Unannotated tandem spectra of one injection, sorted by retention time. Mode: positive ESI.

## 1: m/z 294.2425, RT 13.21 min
| Peak m/z | Relative intensity |
| :--- | :--- |
| 57.0620 | 0.19 |
| 122.9850 | 0.10 |
| 124.0150 | 0.05 |
| 137.1040 | 0.03 |
| 161.0430 | 0.32 |
| 164.9960 | 0.18 |
| 171.1151 | 0.02 |
| 175.0480 | 0.07 |
| 179.1310 | 0.05 |
| 193.1910 | 0.04 |
| 203.0860 | 0.26 |
| 221.1470 | 1.00 |
| 238.1400 | 0.02 |
| 277.1341 | 0.05 |

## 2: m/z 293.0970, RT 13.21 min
| Peak m/z | Relative intensity |
| :--- | :--- |
| 56.9761 | 0.04 |
| 59.0360 | 0.04 |
| 71.0650 | 0.03 |
| 81.0591 | 0.02 |
| 95.0790 | 0.04 |
| 101.0760 | 0.19 |
| 108.9590 | 0.04 |
| 123.0800 | 1.00 |
| 134.9670 | 0.03 |
| 149.0350 | 0.05 |
| 181.0170 | 0.03 |
| 197.0430 | 0.15 |
| 202.1681 | 0.03 |
| 209.0860 | 0.02 |
| 219.0141 | 0.04 |
| 233.2690 | 0.06 |
| 251.0520 | 0.02 |
| 275.2120 | 0.04 |

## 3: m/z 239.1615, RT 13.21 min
| Peak m/z | Relative intensity |
| :--- | :--- |
| 55.0120 | 0.15 |
| 57.0221 | 0.56 |
| 69.0490 | 0.36 |
| 73.0350 | 0.28 |
| 81.0210 | 0.30 |
| 84.9130 | 0.18 |
| 89.0311 | 0.27 |
| 91.0601 | 0.67 |
| 105.0740 | 0.35 |
| 109.1350 | 0.32 |
| 119.0580 | 0.14 |
| 123.1350 | 0.41 |
| 133.1221 | 0.18 |
| 137.0500 | 0.27 |
| 165.1291 | 0.25 |
| 183.1270 | 0.25 |
| 193.0311 | 0.21 |
| 221.1250 | 1.00 |

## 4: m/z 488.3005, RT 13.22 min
| Peak m/z | Relative intensity |
| :--- | :--- |
| 74.0831 | 0.49 |
| 81.0990 | 0.02 |
| 88.0700 | 0.05 |
| 89.0250 | 0.03 |
| 111.0121 | 0.02 |
| 119.0711 | 1.00 |
| 122.9871 | 0.04 |
| 129.0250 | 0.03 |
| 133.0490 | 0.05 |
| 135.0520 | 0.21 |
| 147.0420 | 0.03 |
| 203.0511 | 0.04 |
| 281.1900 | 0.03 |
| 327.0580 | 0.02 |
| 415.1780 | 0.04 |
| 452.3751 | 0.02 |
| 471.0600 | 0.03 |

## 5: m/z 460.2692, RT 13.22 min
| Peak m/z | Relative intensity |
| :--- | :--- |
| 91.0920 | 0.05 |
| 119.1100 | 1.00 |
| 120.0361 | 0.05 |
| 133.1530 | 0.11 |
| 135.0331 | 0.11 |
| 149.0110 | 0.10 |
| 165.0340 | 0.06 |
| 167.0311 | 0.09 |
| 216.1960 | 0.12 |
| 221.0570 | 0.08 |
| 222.1170 | 0.05 |
| 224.9780 | 0.13 |
| 225.9341 | 0.07 |
| 239.0560 | 0.05 |
| 246.1340 | 0.12 |
| 249.0660 | 0.05 |
| 298.9870 | 0.08 |
| 299.9800 | 0.12 |

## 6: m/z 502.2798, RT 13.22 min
| Peak m/z | Relative intensity |
| :--- | :--- |
| 74.1051 | 0.02 |
| 88.0581 | 1.00 |
| 102.0800 | 0.06 |
| 119.0011 | 0.19 |
| 135.1210 | 0.02 |
| 502.2750 | 0.19 |

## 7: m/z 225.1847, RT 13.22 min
| Peak m/z | Relative intensity |
| :--- | :--- |
| 54.9170 | 1.00 |
| 56.9660 | 0.08 |
| 67.0151 | 0.03 |
| 69.0041 | 0.07 |
| 79.0020 | 0.13 |
| 81.0640 | 0.38 |
| 83.0590 | 0.03 |
| 95.1100 | 0.08 |
| 97.0721 | 0.03 |
| 99.0570 | 0.03 |
| 105.0041 | 0.33 |
| 123.1171 | 0.04 |
| 137.1290 | 0.03 |
| 147.0830 | 0.06 |
| 151.0320 | 0.02 |
| 165.0740 | 0.03 |
| 197.0841 | 0.03 |
| 209.0200 | 0.03 |

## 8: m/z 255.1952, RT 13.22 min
| Peak m/z | Relative intensity |
| :--- | :--- |
| 54.8990 | 0.22 |
| 56.9300 | 0.36 |
| 68.9620 | 0.30 |
| 71.0581 | 0.14 |
| 83.0161 | 0.20 |
| 95.0191 | 0.22 |
| 97.1271 | 0.21 |
| 109.0611 | 0.17 |
| 120.9800 | 0.16 |
| 123.0400 | 0.17 |
| 135.0960 | 0.15 |
| 142.0530 | 0.14 |
| 157.0621 | 0.48 |
| 171.0961 | 0.17 |
| 195.0511 | 0.32 |
| 199.0560 | 1.00 |
| 213.1030 | 0.17 |
| 237.0820 | 0.19 |

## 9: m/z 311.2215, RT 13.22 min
| Peak m/z | Relative intensity |
| :--- | :--- |
| 57.0140 | 0.09 |
| 69.0660 | 0.09 |
| 72.9731 | 0.17 |
| 81.0630 | 0.05 |
| 83.0700 | 0.09 |
| 85.0560 | 0.10 |
| 95.0530 | 0.05 |
| 97.0820 | 0.05 |
| 111.0021 | 0.05 |
| 123.1110 | 0.07 |
| 135.0560 | 0.04 |
| 221.0500 | 0.85 |
| 225.0580 | 0.42 |
| 239.0230 | 1.00 |
| 251.0931 | 0.06 |
| 265.1051 | 0.05 |
| 275.2210 | 0.06 |
| 293.0250 | 0.08 |

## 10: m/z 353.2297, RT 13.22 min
| Peak m/z | Relative intensity |
| :--- | :--- |
| 56.9030 | 0.61 |
| 83.0051 | 0.23 |
| 84.9431 | 0.25 |
| 95.0451 | 0.46 |
| 99.0710 | 0.48 |
| 100.0380 | 0.35 |
| 109.1250 | 0.44 |
| 123.1250 | 0.72 |
| 133.0480 | 0.23 |
| 142.9610 | 0.29 |
| 195.1100 | 0.27 |
| 275.0461 | 0.25 |
| 279.1660 | 0.26 |
| 293.0260 | 0.35 |
| 297.1381 | 0.67 |
| 307.1931 | 0.32 |
| 317.2691 | 0.46 |
| 335.2021 | 1.00 |

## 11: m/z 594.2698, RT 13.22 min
| Peak m/z | Relative intensity |
| :--- | :--- |
| 89.0801 | 0.07 |
| 111.0981 | 0.07 |
| 119.0310 | 1.00 |
| 123.1220 | 0.08 |
| 129.0050 | 0.09 |
| 132.9660 | 0.25 |
| 163.0641 | 0.06 |
| 169.1190 | 0.05 |
| 241.1841 | 0.06 |
| 308.9240 | 0.07 |
| 355.2770 | 0.06 |
| 443.3470 | 0.08 |
| 489.7661 | 0.05 |
| 541.2250 | 0.06 |
| 548.2021 | 0.09 |
| 576.2811 | 0.06 |
| 577.1070 | 0.17 |
| 594.2780 | 0.46 |

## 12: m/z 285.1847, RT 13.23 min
| Peak m/z | Relative intensity |
| :--- | :--- |
| 55.0321 | 0.34 |
| 57.0220 | 0.94 |
| 69.0071 | 0.35 |
| 81.0970 | 0.36 |
| 85.0250 | 0.48 |
| 95.0810 | 0.55 |
| 99.0740 | 0.76 |
| 109.1310 | 0.41 |
| 123.1291 | 0.38 |
| 142.1180 | 0.36 |
| 143.0290 | 0.38 |
| 143.9780 | 0.40 |
| 154.9871 | 0.34 |
| 159.9420 | 0.55 |
| 160.9910 | 0.34 |
| 225.0861 | 0.35 |
| 267.1100 | 0.41 |
| 269.1010 | 1.00 |

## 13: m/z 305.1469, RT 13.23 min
| Peak m/z | Relative intensity |
| :--- | :--- |
| 57.0070 | 0.60 |
| 68.9540 | 0.36 |
| 81.0570 | 0.34 |
| 107.0780 | 0.33 |
| 109.1100 | 0.70 |
| 111.0620 | 0.68 |
| 121.1060 | 0.68 |
| 135.0400 | 0.67 |
| 149.0231 | 0.40 |
| 163.0391 | 0.36 |
| 164.0750 | 1.00 |
| 165.0910 | 0.46 |
| 197.0651 | 0.41 |
| 227.1770 | 0.42 |
| 245.1160 | 0.38 |
| 259.2371 | 0.58 |
| 269.0471 | 0.43 |
| 287.2111 | 0.91 |

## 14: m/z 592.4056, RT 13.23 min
| Peak m/z | Relative intensity |
| :--- | :--- |
| 85.1110 | 0.15 |
| 87.0280 | 0.12 |
| 89.0390 | 0.38 |
| 104.1400 | 0.13 |
| 119.0090 | 0.16 |
| 123.0200 | 0.12 |
| 133.1200 | 1.00 |
| 139.1490 | 0.14 |
| 148.9940 | 0.15 |
| 165.0801 | 0.24 |
| 177.0540 | 0.28 |
| 184.1680 | 0.11 |
| 205.1290 | 0.24 |
| 220.9711 | 0.12 |
| 249.1870 | 0.41 |
| 337.2971 | 0.13 |
| 393.4130 | 0.09 |
| 575.4270 | 0.11 |

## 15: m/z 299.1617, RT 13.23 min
| Peak m/z | Relative intensity |
| :--- | :--- |
| 54.9480 | 0.12 |
| 56.9471 | 0.27 |
| 69.0480 | 0.16 |
| 70.9161 | 0.12 |
| 81.0520 | 0.16 |
| 83.0230 | 0.14 |
| 95.0550 | 0.21 |
| 109.1090 | 0.21 |
| 123.0480 | 0.16 |
| 134.9941 | 0.14 |
| 155.0871 | 0.12 |
| 165.0580 | 0.11 |
| 211.1900 | 0.18 |
| 239.1531 | 0.17 |
| 253.0861 | 0.17 |
| 281.0980 | 1.00 |
| 282.9740 | 0.25 |
| 284.9370 | 0.17 |

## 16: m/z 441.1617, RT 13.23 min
| Peak m/z | Relative intensity |
| :--- | :--- |
| 58.9351 | 0.03 |
| 89.0141 | 0.04 |
| 99.0601 | 1.00 |
| 102.1200 | 0.09 |
| 119.0581 | 0.88 |
| 123.0260 | 0.07 |
| 132.9240 | 0.05 |
| 135.0640 | 0.04 |
| 137.0141 | 0.03 |
| 149.0050 | 0.03 |
| 163.9790 | 0.04 |
| 180.9980 | 0.06 |
| 227.2630 | 0.04 |
| 241.0291 | 0.05 |
| 259.0011 | 0.03 |
| 352.0410 | 0.50 |
| 405.1790 | 0.05 |
| 423.0650 | 0.05 |

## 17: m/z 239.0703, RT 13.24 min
| Peak m/z | Relative intensity |
| :--- | :--- |
| 54.9420 | 0.24 |
| 56.9481 | 0.59 |
| 68.9050 | 0.26 |
| 72.9921 | 0.27 |
| 81.0771 | 0.24 |
| 83.0510 | 0.23 |
| 85.0211 | 0.23 |
| 89.0100 | 0.26 |
| 91.1020 | 0.81 |
| 95.0521 | 0.43 |
| 104.9311 | 0.33 |
| 109.0810 | 0.33 |
| 119.0470 | 0.26 |
| 123.1281 | 0.53 |
| 137.0980 | 0.31 |
| 163.0670 | 0.27 |
| 165.1520 | 0.33 |
| 221.1021 | 1.00 |

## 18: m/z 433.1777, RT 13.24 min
| Peak m/z | Relative intensity |
| :--- | :--- |
| 58.9860 | 0.04 |
| 69.0420 | 0.09 |
| 70.9971 | 0.05 |
| 85.0330 | 0.07 |
| 98.9530 | 0.30 |
| 107.1050 | 0.04 |
| 118.8371 | 0.06 |
| 120.0981 | 1.00 |
| 129.0270 | 0.09 |
| 133.1290 | 0.04 |
| 133.9521 | 0.05 |
| 135.0341 | 0.67 |
| 136.0280 | 0.37 |
| 147.0450 | 0.09 |
| 209.0290 | 0.04 |
| 211.0330 | 0.06 |
| 282.0920 | 0.06 |
| 416.1000 | 0.04 |

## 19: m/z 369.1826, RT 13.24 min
| Peak m/z | Relative intensity |
| :--- | :--- |
| 73.0281 | 0.07 |
| 83.0720 | 0.12 |
| 91.0531 | 0.05 |
| 149.0540 | 0.92 |
| 167.0190 | 0.81 |
| 169.0410 | 0.02 |
| 224.9221 | 0.04 |
| 225.2410 | 0.04 |
| 257.0850 | 0.05 |
| 280.9850 | 0.21 |
| 282.9500 | 0.04 |
| 283.2951 | 0.02 |
| 299.0551 | 1.00 |
| 313.1031 | 0.18 |
| 327.1201 | 0.32 |
| 351.1960 | 0.03 |

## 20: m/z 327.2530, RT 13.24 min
| Peak m/z | Relative intensity |
| :--- | :--- |
| 57.0000 | 0.09 |
| 67.0120 | 0.05 |
| 81.1061 | 0.07 |
| 95.0611 | 0.11 |
| 99.0311 | 1.00 |
| 121.1030 | 0.07 |
| 133.1430 | 0.05 |
| 152.0110 | 0.09 |
| 153.0390 | 0.22 |
| 161.0780 | 0.05 |
| 171.0590 | 0.07 |
| 175.0150 | 0.20 |
| 215.0230 | 0.07 |
| 228.0800 | 0.08 |
| 229.1370 | 0.12 |
| 233.0190 | 0.46 |
| 251.0100 | 0.24 |
| 309.0140 | 0.07 |

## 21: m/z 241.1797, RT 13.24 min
| Peak m/z | Relative intensity |
| :--- | :--- |
| 54.9690 | 0.55 |
| 57.0381 | 1.00 |
| 67.0450 | 0.31 |
| 68.9850 | 0.79 |
| 70.9880 | 0.38 |
| 80.9820 | 0.66 |
| 83.0741 | 0.59 |
| 92.9860 | 0.37 |
| 95.1000 | 0.70 |
| 97.0560 | 0.34 |
| 99.0360 | 0.31 |
| 104.8931 | 0.36 |
| 109.0660 | 0.60 |
| 111.0780 | 0.43 |
| 121.0900 | 0.43 |
| 159.0141 | 0.36 |
| 185.0490 | 0.56 |
| 223.1171 | 0.49 |

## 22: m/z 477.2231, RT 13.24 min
| Peak m/z | Relative intensity |
| :--- | :--- |
| 133.0860 | 0.65 |
| 135.0500 | 0.50 |
| 149.0331 | 0.64 |
| 149.9760 | 0.42 |
| 166.9991 | 0.54 |
| 221.0860 | 0.66 |
| 222.0460 | 0.75 |
| 224.9581 | 0.95 |
| 225.9940 | 0.59 |
| 239.0850 | 1.00 |
| 240.0300 | 0.87 |
| 265.0580 | 0.53 |
| 295.1270 | 0.52 |
| 296.1000 | 0.87 |
| 298.9740 | 0.58 |
| 300.0880 | 0.90 |
| 370.0930 | 0.89 |
| 383.2580 | 1.00 |

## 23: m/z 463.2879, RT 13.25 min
| Peak m/z | Relative intensity |
| :--- | :--- |
| 72.9790 | 0.13 |
| 91.0710 | 0.14 |
| 123.1371 | 0.06 |
| 133.0220 | 0.07 |
| 149.0360 | 0.09 |
| 166.9450 | 0.11 |
| 191.0980 | 0.08 |
| 299.1420 | 0.06 |
| 337.0790 | 0.08 |
| 341.8450 | 0.10 |
| 342.2520 | 0.08 |
| 358.9110 | 0.29 |
| 359.3410 | 0.15 |
| 360.0001 | 1.00 |
| 365.2641 | 0.08 |
| 430.1000 | 0.45 |
| 445.3210 | 0.07 |
| 463.2851 | 0.75 |

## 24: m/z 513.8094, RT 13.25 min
| Peak m/z | Relative intensity |
| :--- | :--- |
| 81.0260 | 0.44 |
| 102.0860 | 0.87 |
| 123.0561 | 0.82 |
| 142.9840 | 0.33 |
| 158.9480 | 0.31 |
| 202.0921 | 0.39 |
| 216.0010 | 0.45 |
| 291.2140 | 0.25 |
| 293.1240 | 0.23 |
| 363.2220 | 0.75 |
| 371.1360 | 0.27 |
| 377.1841 | 0.31 |
| 384.8810 | 0.39 |
| 393.4150 | 0.28 |
| 406.3250 | 0.37 |
| 406.8271 | 1.00 |
| 463.8851 | 0.24 |
| 468.4490 | 0.29 |

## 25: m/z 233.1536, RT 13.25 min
| Peak m/z | Relative intensity |
| :--- | :--- |
| 56.9561 | 1.00 |
| 69.0500 | 0.53 |
| 83.0580 | 0.37 |
| 95.0360 | 0.34 |
| 105.0000 | 0.38 |
| 107.0400 | 0.43 |
| 121.0721 | 0.73 |
| 123.1121 | 0.52 |
| 133.0361 | 0.50 |
| 135.0920 | 0.53 |
| 149.0341 | 0.49 |
| 159.0150 | 0.80 |
| 163.1091 | 0.38 |
| 177.0940 | 0.68 |
| 186.9861 | 0.49 |
| 205.1970 | 0.45 |
| 214.9300 | 0.39 |
| 215.2630 | 0.44 |

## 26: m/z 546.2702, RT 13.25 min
| Peak m/z | Relative intensity |
| :--- | :--- |
| 80.9511 | 0.06 |
| 104.0691 | 0.08 |
| 119.1211 | 1.00 |
| 123.1160 | 0.11 |
| 135.1500 | 0.07 |
| 184.1831 | 0.06 |
| 202.0830 | 0.14 |
| 202.9950 | 0.06 |
| 284.7070 | 0.07 |
| 319.1761 | 0.06 |
| 402.3091 | 0.08 |
| 412.4940 | 0.12 |
| 451.3940 | 0.05 |
| 465.1620 | 0.06 |
| 484.9970 | 0.08 |
| 511.0530 | 0.06 |
| 528.3780 | 0.12 |
| 529.6270 | 0.07 |

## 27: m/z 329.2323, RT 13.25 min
| Peak m/z | Relative intensity |
| :--- | :--- |
| 56.9810 | 0.07 |
| 81.0340 | 0.05 |
| 83.0430 | 0.06 |
| 97.0400 | 0.09 |
| 99.0220 | 1.00 |
| 111.0540 | 0.06 |
| 128.9700 | 0.05 |
| 174.9031 | 0.09 |
| 180.9750 | 0.05 |
| 209.1380 | 0.05 |
| 221.0481 | 0.04 |
| 222.0660 | 0.08 |
| 226.0000 | 0.05 |
| 227.0451 | 0.05 |
| 239.0540 | 0.05 |
| 240.1080 | 0.10 |
| 287.2230 | 0.05 |
| 311.1461 | 0.05 |

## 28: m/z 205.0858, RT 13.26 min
| Peak m/z | Relative intensity |
| :--- | :--- |
| 56.9411 | 0.17 |
| 83.0871 | 0.10 |
| 90.9121 | 0.22 |
| 108.9820 | 0.13 |
| 118.9450 | 0.17 |
| 120.9450 | 0.17 |
| 125.0600 | 0.21 |
| 132.9240 | 0.10 |
| 134.1640 | 0.12 |
| 135.0950 | 0.13 |
| 149.0350 | 0.46 |
| 149.9900 | 0.88 |
| 160.0981 | 0.11 |
| 163.9770 | 0.71 |
| 164.9740 | 1.00 |
| 177.9321 | 0.23 |
| 188.1350 | 0.32 |
| 191.1380 | 0.41 |

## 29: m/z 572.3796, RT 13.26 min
| Peak m/z | Relative intensity |
| :--- | :--- |
| 68.9940 | 0.03 |
| 85.1060 | 0.05 |
| 89.0640 | 0.15 |
| 102.0841 | 0.03 |
| 119.0531 | 0.04 |
| 123.0641 | 0.03 |
| 133.1370 | 0.11 |
| 155.0190 | 0.09 |
| 173.0261 | 0.05 |
| 177.0490 | 0.07 |
| 229.2271 | 0.03 |
| 383.3280 | 1.00 |
| 415.3581 | 0.02 |

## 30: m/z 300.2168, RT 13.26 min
| Peak m/z | Relative intensity |
| :--- | :--- |
| 56.9100 | 0.32 |
| 57.9661 | 0.14 |
| 70.8880 | 0.12 |
| 81.0301 | 0.24 |
| 83.0000 | 0.13 |
| 85.0770 | 0.18 |
| 86.1040 | 1.00 |
| 95.0430 | 0.11 |
| 102.1251 | 0.25 |
| 104.1010 | 0.11 |
| 123.0281 | 0.52 |
| 143.1040 | 0.25 |
| 159.0170 | 0.13 |
| 202.0180 | 0.24 |
| 216.0790 | 0.32 |
| 265.1050 | 0.10 |
| 282.1360 | 0.39 |
| 284.0261 | 0.10 |

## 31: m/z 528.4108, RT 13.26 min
| Peak m/z | Relative intensity |
| :--- | :--- |
| 71.0370 | 0.26 |
| 85.0930 | 0.59 |
| 87.0260 | 0.28 |
| 88.0720 | 0.18 |
| 89.0610 | 1.00 |
| 102.1420 | 0.43 |
| 114.0040 | 0.39 |
| 117.0290 | 0.22 |
| 119.0651 | 0.27 |
| 123.0390 | 0.21 |
| 133.0280 | 0.98 |
| 177.0820 | 0.35 |
| 221.1141 | 0.19 |
| 327.1740 | 0.38 |
| 385.2610 | 0.16 |
| 457.3141 | 0.22 |
| 510.3640 | 0.17 |
| 511.4060 | 0.41 |

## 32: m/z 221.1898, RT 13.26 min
| Peak m/z | Relative intensity |
| :--- | :--- |
| 42.9071 | 0.05 |
| 56.9610 | 0.41 |
| 73.0041 | 0.58 |
| 91.1121 | 1.00 |
| 95.0530 | 0.16 |
| 105.0340 | 0.17 |
| 123.1070 | 0.05 |
| 125.0701 | 0.05 |
| 128.0600 | 0.08 |
| 133.0101 | 0.08 |
| 137.0620 | 0.33 |
| 143.0441 | 0.83 |
| 151.0531 | 0.08 |
| 161.0190 | 0.17 |
| 165.0101 | 0.30 |
| 175.1411 | 0.09 |
| 179.0990 | 0.31 |
| 193.1030 | 0.16 |

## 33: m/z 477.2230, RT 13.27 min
| Peak m/z | Relative intensity |
| :--- | :--- |
| 119.0410 | 1.00 |
| 148.9861 | 0.36 |
| 150.9700 | 0.27 |
| 167.0240 | 0.43 |
| 168.9540 | 0.22 |
| 220.8720 | 0.25 |
| 223.0240 | 0.47 |
| 225.0680 | 0.43 |
| 225.9700 | 0.23 |
| 227.0520 | 0.63 |
| 239.0621 | 0.54 |
| 240.0320 | 0.35 |
| 241.0780 | 0.70 |
| 297.0291 | 0.58 |
| 299.1300 | 0.33 |
| 301.0431 | 0.60 |
| 371.0900 | 0.80 |
| 384.1371 | 0.38 |

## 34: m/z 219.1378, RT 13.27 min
| Peak m/z | Relative intensity |
| :--- | :--- |
| 56.9361 | 0.06 |
| 76.9990 | 0.18 |
| 78.0710 | 0.12 |
| 95.0181 | 1.00 |
| 96.0960 | 0.96 |
| 105.0981 | 0.16 |
| 106.0360 | 0.12 |
| 118.8771 | 0.03 |
| 122.1391 | 0.03 |
| 135.9960 | 0.05 |
| 141.0040 | 0.33 |
| 141.9861 | 0.35 |
| 163.1970 | 0.05 |
| 164.0431 | 0.09 |
| 192.0970 | 0.03 |
| 202.2090 | 0.05 |
| 204.0701 | 0.07 |
| 205.0781 | 0.07 |

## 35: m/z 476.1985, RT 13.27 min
| Peak m/z | Relative intensity |
| :--- | :--- |
| 102.1251 | 0.70 |
| 119.0621 | 0.73 |
| 123.0950 | 0.46 |
| 202.1071 | 1.00 |
| 225.9170 | 0.52 |
| 226.9630 | 0.46 |
| 227.9680 | 0.40 |
| 240.0511 | 0.42 |
| 240.9350 | 0.65 |
| 296.1770 | 0.44 |
| 297.0201 | 0.43 |
| 298.1330 | 0.60 |
| 300.0590 | 0.50 |
| 334.6550 | 0.65 |
| 335.0930 | 0.47 |
| 371.9661 | 0.42 |
| 385.0780 | 0.44 |
| 412.3631 | 0.47 |

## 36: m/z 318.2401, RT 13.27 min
| Peak m/z | Relative intensity |
| :--- | :--- |
| 54.9030 | 0.56 |
| 81.0780 | 0.48 |
| 82.9980 | 0.36 |
| 84.0450 | 0.46 |
| 84.9410 | 0.38 |
| 95.1000 | 0.43 |
| 98.9661 | 0.36 |
| 102.1010 | 0.80 |
| 109.1381 | 0.37 |
| 113.0900 | 1.00 |
| 123.1661 | 0.93 |
| 177.1181 | 0.35 |
| 202.0150 | 0.65 |
| 218.1360 | 0.33 |
| 225.0980 | 0.40 |
| 226.9741 | 0.37 |
| 243.9431 | 0.33 |
| 272.1911 | 0.34 |

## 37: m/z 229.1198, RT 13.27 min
| Peak m/z | Relative intensity |
| :--- | :--- |
| 54.9281 | 0.30 |
| 56.9761 | 0.24 |
| 66.9451 | 0.13 |
| 69.0190 | 0.36 |
| 83.0060 | 0.12 |
| 88.0140 | 0.14 |
| 95.0750 | 0.22 |
| 100.0790 | 1.00 |
| 105.0120 | 0.15 |
| 108.0270 | 0.45 |
| 109.1350 | 0.22 |
| 114.0240 | 0.17 |
| 115.0701 | 0.15 |
| 145.0110 | 0.13 |
| 151.0040 | 0.18 |
| 159.0480 | 0.14 |
| 173.0600 | 0.13 |
| 211.1060 | 0.18 |

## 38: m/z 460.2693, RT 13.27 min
| Peak m/z | Relative intensity |
| :--- | :--- |
| 72.9810 | 0.15 |
| 91.0190 | 0.14 |
| 119.0961 | 0.55 |
| 119.9960 | 0.08 |
| 133.0300 | 0.13 |
| 148.9901 | 0.75 |
| 167.0630 | 0.55 |
| 221.0630 | 0.70 |
| 225.0110 | 1.00 |
| 226.9930 | 0.26 |
| 239.0051 | 0.75 |
| 281.0030 | 0.17 |
| 295.0830 | 0.25 |
| 299.0861 | 0.89 |
| 369.0450 | 0.19 |
| 403.2170 | 0.43 |
| 441.2321 | 0.07 |
| 442.2321 | 0.07 |

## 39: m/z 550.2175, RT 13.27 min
| Peak m/z | Relative intensity |
| :--- | :--- |
| 148.9660 | 0.23 |
| 221.0351 | 0.58 |
| 222.1630 | 0.35 |
| 223.0610 | 0.62 |
| 224.9030 | 0.45 |
| 226.0560 | 0.40 |
| 227.0840 | 0.30 |
| 228.0460 | 0.22 |
| 239.0330 | 0.48 |
| 240.1431 | 1.00 |
| 241.1540 | 0.63 |
| 242.0521 | 0.36 |
| 297.2000 | 0.38 |
| 299.8760 | 0.29 |
| 301.0800 | 0.29 |
| 371.1760 | 0.23 |
| 372.0540 | 0.51 |
| 381.3531 | 0.20 |

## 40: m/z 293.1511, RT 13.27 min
| Peak m/z | Relative intensity |
| :--- | :--- |
| 57.0260 | 0.05 |
| 59.0180 | 0.02 |
| 68.9851 | 0.02 |
| 80.9730 | 0.03 |
| 94.9780 | 0.04 |
| 101.0490 | 0.16 |
| 102.1011 | 0.02 |
| 111.0250 | 0.02 |
| 121.0910 | 0.03 |
| 122.9670 | 1.00 |
| 148.9530 | 0.06 |
| 181.0540 | 0.03 |
| 197.0800 | 0.17 |
| 202.0860 | 0.04 |
| 219.0741 | 0.03 |
| 233.0201 | 0.08 |
| 237.1830 | 0.02 |
| 275.1771 | 0.04 |

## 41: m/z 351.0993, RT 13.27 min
| Peak m/z | Relative intensity |
| :--- | :--- |
| 57.0230 | 0.28 |
| 81.0650 | 0.43 |
| 100.9880 | 0.95 |
| 102.0430 | 0.66 |
| 109.0941 | 0.46 |
| 123.0570 | 1.00 |
| 133.0331 | 0.55 |
| 135.0371 | 0.32 |
| 137.1390 | 0.31 |
| 142.9610 | 0.30 |
| 148.9440 | 0.34 |
| 184.1991 | 0.38 |
| 202.1640 | 0.64 |
| 228.0711 | 0.81 |
| 231.1610 | 0.39 |
| 290.9140 | 0.34 |
| 305.1710 | 0.30 |
| 333.2220 | 0.83 |

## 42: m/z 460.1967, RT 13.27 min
| Peak m/z | Relative intensity |
| :--- | :--- |
| 119.0780 | 1.00 |
| 120.0630 | 0.68 |
| 133.0290 | 0.14 |
| 135.1130 | 0.05 |
| 148.9691 | 0.11 |
| 151.0540 | 0.11 |
| 165.1261 | 0.08 |
| 167.1190 | 0.10 |
| 217.0620 | 0.05 |
| 221.0481 | 0.06 |
| 223.0670 | 0.06 |
| 225.1910 | 0.10 |
| 226.0630 | 0.05 |
| 227.0641 | 0.10 |
| 239.9680 | 0.05 |
| 240.9980 | 0.05 |
| 301.1740 | 0.05 |
| 443.2930 | 0.05 |

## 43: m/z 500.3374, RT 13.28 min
| Peak m/z | Relative intensity |
| :--- | :--- |
| 56.9300 | 0.03 |
| 58.9520 | 0.07 |
| 74.0421 | 0.13 |
| 85.0640 | 0.03 |
| 86.1150 | 0.05 |
| 88.0700 | 0.05 |
| 88.9801 | 0.04 |
| 102.1370 | 1.00 |
| 119.0580 | 0.10 |
| 122.9831 | 0.03 |
| 133.0981 | 0.03 |
| 149.0351 | 0.02 |
| 203.0301 | 0.04 |
| 285.2261 | 0.03 |
| 369.3690 | 0.03 |
| 399.0760 | 0.02 |
| 465.2520 | 0.05 |
| 482.2740 | 0.04 |

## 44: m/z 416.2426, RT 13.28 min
| Peak m/z | Relative intensity |
| :--- | :--- |
| 119.0780 | 1.00 |
| 120.0430 | 0.62 |
| 121.0280 | 0.12 |
| 131.0721 | 0.03 |
| 133.1290 | 0.02 |
| 135.1640 | 0.04 |
| 136.0900 | 0.03 |

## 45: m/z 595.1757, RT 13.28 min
| Peak m/z | Relative intensity |
| :--- | :--- |
| 120.1020 | 0.31 |
| 120.9370 | 0.12 |
| 148.9940 | 0.08 |
| 213.0641 | 0.81 |
| 284.1971 | 0.08 |
| 287.0261 | 0.08 |
| 305.0120 | 0.09 |
| 357.2190 | 0.09 |
| 393.4371 | 0.08 |
| 409.0870 | 1.00 |
| 443.0560 | 0.08 |
| 479.0170 | 0.08 |
| 501.0780 | 0.11 |
| 524.5380 | 0.08 |
| 560.1970 | 0.14 |
| 577.3331 | 0.38 |
| 577.9501 | 0.13 |
| 586.7170 | 0.10 |

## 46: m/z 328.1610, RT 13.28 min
| Peak m/z | Relative intensity |
| :--- | :--- |
| 72.9520 | 0.03 |
| 80.9560 | 0.04 |
| 90.9950 | 0.05 |
| 98.9901 | 0.13 |
| 111.0780 | 0.04 |
| 123.1251 | 0.07 |
| 202.0960 | 0.06 |
| 216.1020 | 0.03 |
| 221.0840 | 0.39 |
| 224.9110 | 0.15 |
| 227.0680 | 0.04 |
| 233.0430 | 0.04 |
| 233.8470 | 0.04 |
| 234.1800 | 0.07 |
| 239.0270 | 0.55 |
| 250.8300 | 0.04 |
| 293.1580 | 0.04 |
| 328.1581 | 1.00 |

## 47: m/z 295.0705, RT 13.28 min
| Peak m/z | Relative intensity |
| :--- | :--- |
| 57.0091 | 0.17 |
| 73.0431 | 0.23 |
| 83.1181 | 0.06 |
| 85.0250 | 0.05 |
| 91.0350 | 0.25 |
| 95.0981 | 0.04 |
| 123.1271 | 0.06 |
| 133.0661 | 0.09 |
| 137.0571 | 0.04 |
| 165.0930 | 0.06 |
| 179.1310 | 0.05 |
| 193.1051 | 0.07 |
| 217.1130 | 0.08 |
| 221.0630 | 0.10 |
| 222.1310 | 0.06 |
| 225.1281 | 1.00 |
| 227.0020 | 0.18 |
| 277.1771 | 0.07 |

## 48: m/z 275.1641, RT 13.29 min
| Peak m/z | Relative intensity |
| :--- | :--- |
| 56.9700 | 0.03 |
| 68.9920 | 0.03 |
| 85.0270 | 0.05 |
| 95.0250 | 0.06 |
| 105.0301 | 1.00 |
| 133.1590 | 0.04 |
| 135.0981 | 0.03 |
| 140.9500 | 0.03 |
| 145.1310 | 0.03 |
| 147.0070 | 0.04 |
| 164.9960 | 0.04 |
| 175.0321 | 0.03 |
| 197.0540 | 0.52 |
| 201.0510 | 0.04 |
| 215.1920 | 0.03 |
| 219.1310 | 0.05 |
| 247.0810 | 0.04 |
| 257.1180 | 0.11 |

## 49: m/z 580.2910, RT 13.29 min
| Peak m/z | Relative intensity |
| :--- | :--- |
| 94.9550 | 0.06 |
| 116.9530 | 0.05 |
| 119.0421 | 1.00 |
| 123.0781 | 0.05 |
| 129.1611 | 0.05 |
| 133.0870 | 0.57 |
| 134.1420 | 0.26 |
| 135.0971 | 0.17 |
| 279.0790 | 0.07 |
| 280.9921 | 0.05 |
| 295.0441 | 0.06 |
| 302.2410 | 0.07 |
| 357.4140 | 0.05 |
| 442.8770 | 0.06 |
| 444.2020 | 0.05 |
| 457.1550 | 0.09 |
| 520.4501 | 0.09 |
| 563.2581 | 0.18 |

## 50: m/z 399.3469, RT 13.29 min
| Peak m/z | Relative intensity |
| :--- | :--- |
| 56.9530 | 0.02 |
| 88.0630 | 0.09 |
| 111.0720 | 0.03 |
| 119.0960 | 1.00 |
| 120.0431 | 0.60 |
| 129.0760 | 0.02 |
| 355.2090 | 0.04 |

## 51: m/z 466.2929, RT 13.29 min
| Peak m/z | Relative intensity |
| :--- | :--- |
| 69.0010 | 0.09 |
| 94.9940 | 0.09 |
| 104.1420 | 0.35 |
| 132.9591 | 0.13 |
| 141.1110 | 0.17 |
| 166.8311 | 0.07 |
| 179.2171 | 0.06 |
| 184.0331 | 1.00 |
| 185.0080 | 0.11 |
| 223.2670 | 0.11 |
| 306.0351 | 0.07 |
| 325.2161 | 0.10 |
| 362.8380 | 0.06 |
| 363.1390 | 0.09 |
| 364.1301 | 0.08 |
| 393.0941 | 0.29 |
| 448.1210 | 0.06 |
| 449.1620 | 0.12 |

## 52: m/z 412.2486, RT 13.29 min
| Peak m/z | Relative intensity |
| :--- | :--- |
| 56.9651 | 0.46 |
| 81.1131 | 0.34 |
| 83.0260 | 0.61 |
| 84.0660 | 0.32 |
| 85.0530 | 0.33 |
| 86.9740 | 0.78 |
| 119.0890 | 0.54 |
| 123.9010 | 0.30 |
| 133.0360 | 1.00 |
| 148.9980 | 0.31 |
| 184.1100 | 0.57 |
| 285.0520 | 0.40 |
| 306.2831 | 0.86 |
| 327.9850 | 0.50 |
| 366.0461 | 0.32 |
| 377.1720 | 0.30 |
| 395.0810 | 0.29 |
| 395.4720 | 0.48 |

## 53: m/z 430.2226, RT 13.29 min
| Peak m/z | Relative intensity |
| :--- | :--- |
| 72.9930 | 0.09 |
| 81.0311 | 0.10 |
| 91.0041 | 0.11 |
| 91.9790 | 0.08 |
| 99.0610 | 0.20 |
| 111.0620 | 0.11 |
| 119.0970 | 0.52 |
| 122.9540 | 0.09 |
| 133.1130 | 0.66 |
| 134.0190 | 0.22 |
| 135.1370 | 0.12 |
| 159.0481 | 0.09 |
| 216.1770 | 1.00 |
| 260.9720 | 0.09 |
| 341.0061 | 0.09 |
| 355.3820 | 0.11 |
| 359.9670 | 0.51 |
| 395.1420 | 0.16 |

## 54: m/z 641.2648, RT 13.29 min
| Peak m/z | Relative intensity |
| :--- | :--- |
| 180.9500 | 0.07 |
| 226.2480 | 0.02 |
| 255.0390 | 0.12 |
| 283.0081 | 0.03 |
| 307.1400 | 0.03 |
| 313.1660 | 0.13 |
| 331.0800 | 0.05 |
| 337.0271 | 0.07 |
| 369.2050 | 0.48 |
| 392.9280 | 0.05 |
| 411.0950 | 0.07 |
| 449.1451 | 0.19 |
| 467.2031 | 0.09 |
| 511.2621 | 0.05 |
| 567.1990 | 0.61 |
| 585.2371 | 0.08 |
| 623.3530 | 1.00 |
| 641.2651 | 0.27 |

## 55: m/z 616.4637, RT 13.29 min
| Peak m/z | Relative intensity |
| :--- | :--- |
| 71.0990 | 0.30 |
| 82.9640 | 0.12 |
| 89.0220 | 0.65 |
| 115.1260 | 0.08 |
| 119.1090 | 0.12 |
| 132.9770 | 1.00 |
| 175.0220 | 0.08 |
| 176.9930 | 0.32 |
| 250.2300 | 0.07 |
| 283.0221 | 0.12 |
| 326.2261 | 0.07 |
| 355.1301 | 0.10 |
| 383.2560 | 0.09 |
| 455.3290 | 0.07 |
| 468.3950 | 0.08 |
| 494.8130 | 0.07 |
| 560.1401 | 0.07 |
| 599.2720 | 0.29 |

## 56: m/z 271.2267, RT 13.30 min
| Peak m/z | Relative intensity |
| :--- | :--- |
| 57.0580 | 1.00 |
| 57.9880 | 0.62 |
| 69.0221 | 0.43 |
| 70.1040 | 0.19 |
| 70.9870 | 0.31 |
| 80.9861 | 0.19 |
| 82.9401 | 0.23 |
| 85.0480 | 0.39 |
| 96.0390 | 0.21 |
| 100.0010 | 0.24 |
| 104.0361 | 0.20 |
| 109.0980 | 0.32 |
| 123.1020 | 0.22 |
| 125.0850 | 0.37 |
| 142.1301 | 0.21 |
| 152.9200 | 0.36 |
| 230.0740 | 0.31 |
| 237.0891 | 0.19 |

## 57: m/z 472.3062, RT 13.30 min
| Peak m/z | Relative intensity |
| :--- | :--- |
| 88.0770 | 0.14 |
| 102.0690 | 0.18 |
| 109.0801 | 0.10 |
| 119.1380 | 1.00 |
| 120.1480 | 0.20 |
| 121.0060 | 0.07 |
| 123.0870 | 0.09 |
| 125.1031 | 0.08 |
| 132.9880 | 0.09 |
| 135.0990 | 0.07 |
| 215.8811 | 0.06 |
| 258.1141 | 0.10 |
| 322.1610 | 0.21 |
| 322.7360 | 0.06 |
| 331.1860 | 0.29 |
| 359.2330 | 0.08 |
| 391.3010 | 0.15 |
| 454.2450 | 0.16 |

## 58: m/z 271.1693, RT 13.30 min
| Peak m/z | Relative intensity |
| :--- | :--- |
| 56.9650 | 0.97 |
| 68.9950 | 0.76 |
| 71.0070 | 0.45 |
| 81.0520 | 0.75 |
| 83.0761 | 0.58 |
| 85.0631 | 0.49 |
| 88.0850 | 0.34 |
| 94.9950 | 1.00 |
| 107.0880 | 0.39 |
| 109.0991 | 0.85 |
| 111.1331 | 0.45 |
| 133.0540 | 0.33 |
| 135.0680 | 0.44 |
| 142.0320 | 0.59 |
| 158.9820 | 0.32 |
| 197.0831 | 0.34 |
| 215.2370 | 0.42 |
| 253.1930 | 0.67 |

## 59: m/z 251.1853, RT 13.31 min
| Peak m/z | Relative intensity |
| :--- | :--- |
| 56.9370 | 0.70 |
| 58.9830 | 1.00 |
| 59.9990 | 0.43 |
| 80.9270 | 0.22 |
| 95.0350 | 0.46 |
| 96.1011 | 0.24 |
| 100.9831 | 0.62 |
| 134.0511 | 0.48 |
| 148.9720 | 0.35 |
| 149.9510 | 0.29 |
| 153.9920 | 0.26 |
| 163.9571 | 0.31 |
| 193.0790 | 0.25 |
| 196.0640 | 0.73 |
| 223.9610 | 0.27 |
| 229.0771 | 0.25 |
| 234.0300 | 0.44 |
| 235.0030 | 0.69 |

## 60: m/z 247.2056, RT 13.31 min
| Peak m/z | Relative intensity |
| :--- | :--- |
| 57.0430 | 0.66 |
| 85.0751 | 0.23 |
| 95.0430 | 0.28 |
| 107.0790 | 0.37 |
| 109.0221 | 0.24 |
| 118.9810 | 0.25 |
| 132.9871 | 0.24 |
| 135.0451 | 0.25 |
| 147.1461 | 0.23 |
| 149.0890 | 0.26 |
| 158.9960 | 0.25 |
| 162.9990 | 0.25 |
| 173.1050 | 0.31 |
| 177.1310 | 0.33 |
| 187.1170 | 0.28 |
| 191.0681 | 0.40 |
| 219.1310 | 1.00 |
| 229.1651 | 0.62 |

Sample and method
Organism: Homo sapiens
Mass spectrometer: Orbitrap Eclipse
Study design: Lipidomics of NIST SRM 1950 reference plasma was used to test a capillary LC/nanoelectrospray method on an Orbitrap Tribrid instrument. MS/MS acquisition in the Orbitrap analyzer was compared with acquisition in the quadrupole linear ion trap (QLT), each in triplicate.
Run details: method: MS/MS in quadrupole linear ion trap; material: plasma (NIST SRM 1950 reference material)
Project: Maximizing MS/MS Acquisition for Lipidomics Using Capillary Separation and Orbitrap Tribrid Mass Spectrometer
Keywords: lipidomics, nanoLC, tribrid instrument
